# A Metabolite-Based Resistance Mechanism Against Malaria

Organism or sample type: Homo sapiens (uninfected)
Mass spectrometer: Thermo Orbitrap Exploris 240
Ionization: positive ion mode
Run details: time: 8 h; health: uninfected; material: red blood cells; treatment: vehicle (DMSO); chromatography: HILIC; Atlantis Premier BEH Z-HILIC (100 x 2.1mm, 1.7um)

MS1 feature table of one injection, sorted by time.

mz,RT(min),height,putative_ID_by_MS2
156.072,6.10,6.5e5,
74.096,6.11,1.8e6,
144.102,6.15,1.6e6,
179.004,6.18,4.3e6,
189.131,6.18,2.9e6,
177.131,6.18,6.7e5,
188.128,6.19,2.8e7,C9H18NO3+
132.102,6.21,8.5e5,
74.096,6.22,2.2e6,
150.058,6.24,3.7e6,Methionine; C5H11NO2S [M+H]+
248.149,6.24,3.0e6,CAR 4:0;O; C11H21NO5 [M+H]+
156.072,6.24,1.8e6,
118.086,6.27,8.3e6,
176.128,6.28,1.8e7,C8H18NO3+
146.117,6.28,3.9e6,
132.102,6.30,7.7e5,C6H14NO2+
74.096,6.33,2.9e6,
111.091,6.35,1.1e6,C6H11N2+
147.121,6.36,2.7e6,
138.055,6.36,2.0e6,C7H8NO2+
177.131,6.39,5.9e5,
146.117,6.41,4.0e7,C7H16NO2+
132.102,6.41,6.5e5,
188.128,6.44,1.1e7,C9H18NO3+
111.091,6.44,1.2e6,C6H11N2+
223.031,6.48,7.1e5,
118.086,6.50,1.8e6,
74.096,6.55,4.4e6,
111.091,6.55,1.3e6,C6H11N2+
186.112,6.56,6.9e5,C9H16NO3+
74.096,6.62,4.6e6,
74.096,6.64,4.6e6,
494.811,6.65,1.1e6,
118.086,6.68,1.4e6,
241.154,6.70,1.3e7,C12H21N2O3+
176.128,6.72,1.0e7,C8H18NO3+
177.131,6.72,9.5e5,
118.086,6.76,4.3e6,
123.103,6.78,1.2e6,
272.106,6.79,1.4e6,C11H18N3O3S+
72.081,6.81,1.5e6,
118.086,6.82,1.0e7,
123.103,6.85,2.6e6,
118.086,6.88,1.0e7,
72.081,6.88,2.3e6,
119.089,6.88,6.0e5,
76.094,6.88,5.8e5,
123.103,6.90,2.9e6,
160.097,6.95,2.1e7,C7H14NO3+
74.096,6.95,5.4e6,
162.112,6.95,5.8e5,
116.070,6.98,2.6e6,
121.087,6.99,1.3e6,
203.139,7.01,2.8e7,
116.070,7.01,1.1e7,
74.096,7.01,7.1e6,
204.142,7.01,2.9e6,
111.091,7.01,1.6e6,C6H11N2+
174.112,7.02,1.4e7,C8H16NO3+
121.087,7.02,4.3e6,
242.158,7.02,1.6e6,
162.112,7.02,6.9e5,C7H16NO3+
174.112,7.07,1.6e7,C8H16NO3+
116.070,7.09,2.6e7,
200.128,7.09,9.9e5,C10H18NO3+
116.070,7.12,3.2e7,
121.087,7.12,9.1e6,
70.065,7.12,2.0e6,
117.074,7.12,1.8e6,
121.087,7.15,8.6e6,
175.116,7.15,6.3e5,
74.096,7.18,7.3e6,
74.096,7.26,8.1e6,
74.096,7.27,8.2e6,
146.117,7.29,9.6e5,C7H16NO2+
84.911,7.30,2.0e6,
111.091,7.30,1.6e6,C6H11N2+
74.096,7.32,9.0e6,
86.908,7.32,1.0e6,
84.911,7.35,4.1e6,
144.102,7.35,1.3e6,C7H14NO2+
74.096,7.38,9.1e6,
84.911,7.39,5.4e6,
74.096,7.41,9.6e6,
86.908,7.41,2.2e6,
84.911,7.42,5.9e6,
203.223,7.45,9.7e5,Spermine; C10H26N4 [M+H]+
229.154,7.47,1.8e7,
86.908,7.47,8.6e5,
162.112,7.49,9.9e7,C7H16NO3+
163.115,7.49,8.4e6,
103.039,7.49,1.1e6,
267.110,7.49,1.0e6,
200.068,7.50,1.5e7,
122.924,7.52,7.0e6,
182.081,7.53,1.2e6,C9H12NO3+
279.110,7.53,6.7e5,
74.096,7.55,3.2e6,
122.924,7.62,2.9e7,
262.128,7.64,2.5e6,CAR 4:1;O2; C11H19NO6 [M+H]+
292.850,7.66,6.0e5,
192.123,7.67,1.2e6,C8H18NO4+
294.843,7.69,1.5e6,
131.118,7.69,8.6e5,1-Piperazineethanol; C6H14N2O [M+H]+
290.847,7.70,4.7e7,
122.924,7.70,3.4e7,
206.885,7.70,2.2e7,
458.769,7.70,1.2e7,
542.730,7.70,8.3e6,
374.808,7.70,7.5e6,
626.691,7.70,3.9e6,
176.128,7.70,2.6e6,C8H18NO3+
710.652,7.70,2.0e6,
79.989,7.70,2.0e6,
794.613,7.70,1.2e6,
462.765,7.70,8.9e5,
546.726,7.70,8.2e5,
131.118,7.73,6.0e6,1-Piperazineethanol; C6H14N2O [M+H]+
74.096,7.82,6.5e6,
203.223,7.82,3.0e6,Spermine; C10H26N4 [M+H]+
163.116,7.87,7.8e5,
162.112,7.89,9.6e6,C7H16NO3+
74.096,7.89,7.9e6,
111.091,7.89,1.4e6,C6H11N2+
200.068,7.89,1.3e6,
146.165,7.89,9.1e5,spermidine; C7H19N3 [M+H]+
74.096,7.90,8.7e6,
74.096,7.93,9.8e6,
144.102,7.93,6.8e5,C7H14NO2+
229.154,7.96,1.2e6,
192.123,8.01,4.8e6,C8H18NO4+
74.096,8.03,1.0e7,
111.091,8.04,1.5e6,C6H11N2+
74.096,8.07,1.0e7,
241.154,8.07,9.0e5,C12H21N2O3+
74.096,8.10,1.1e7,
74.096,8.20,1.1e7,
305.148,8.23,1.2e6,
176.128,8.24,9.8e6,C8H18NO3+
74.096,8.26,1.2e7,
177.131,8.27,9.3e5,
74.096,8.29,1.2e7,
111.091,8.29,1.5e6,C6H11N2+
713.066,8.34,1.1e6,
711.069,8.34,1.0e6,
64.016,8.37,6.2e5,
80.948,8.40,3.1e6,
82.945,8.40,1.0e6,
74.096,8.41,9.4e6,
90.976,8.41,1.4e6,
80.948,8.43,1.4e7,
314.779,8.43,1.2e6,
198.862,8.43,1.0e6,
196.865,8.43,1.0e6,
312.782,8.43,8.2e5,
316.776,8.43,7.9e5,
90.976,8.44,1.3e7,
208.891,8.44,1.7e6,
324.808,8.44,7.6e5,
148.935,8.44,7.0e5,
322.810,8.44,6.3e5,
80.948,8.46,1.7e7,
206.893,8.46,2.5e6,
342.868,8.46,2.4e6,
400.827,8.46,1.2e6,
274.881,8.46,1.1e6,
402.824,8.46,1.1e6,
332.839,8.46,9.0e5,
334.836,8.46,8.8e5,
247.108,8.46,8.4e5,
468.814,8.46,8.3e5,
276.878,8.46,7.8e5,
470.811,8.46,7.1e5,
392.795,8.46,6.8e5,
90.976,8.47,3.1e7,
216.922,8.47,2.1e7,
64.016,8.47,1.8e7,
82.945,8.47,5.2e6,
410.855,8.47,2.4e6,
478.843,8.47,1.7e6,
344.865,8.47,1.5e6,
546.830,8.47,1.2e6,
480.840,8.47,1.0e6,
148.935,8.47,7.9e5,
682.804,8.47,6.3e5,
536.801,8.47,5.9e5,
538.798,8.47,5.9e5,
64.016,8.49,1.8e7,
158.964,8.49,1.5e7,
352.897,8.49,6.5e6,
420.884,8.49,5.6e6,
488.871,8.49,3.7e6,
284.910,8.49,3.3e6,
556.859,8.49,2.2e6,
614.817,8.49,8.5e5,
226.951,8.50,7.0e7,
90.976,8.50,3.3e7,
362.926,8.50,1.3e7,
294.938,8.50,1.1e7,
430.913,8.50,9.8e6,
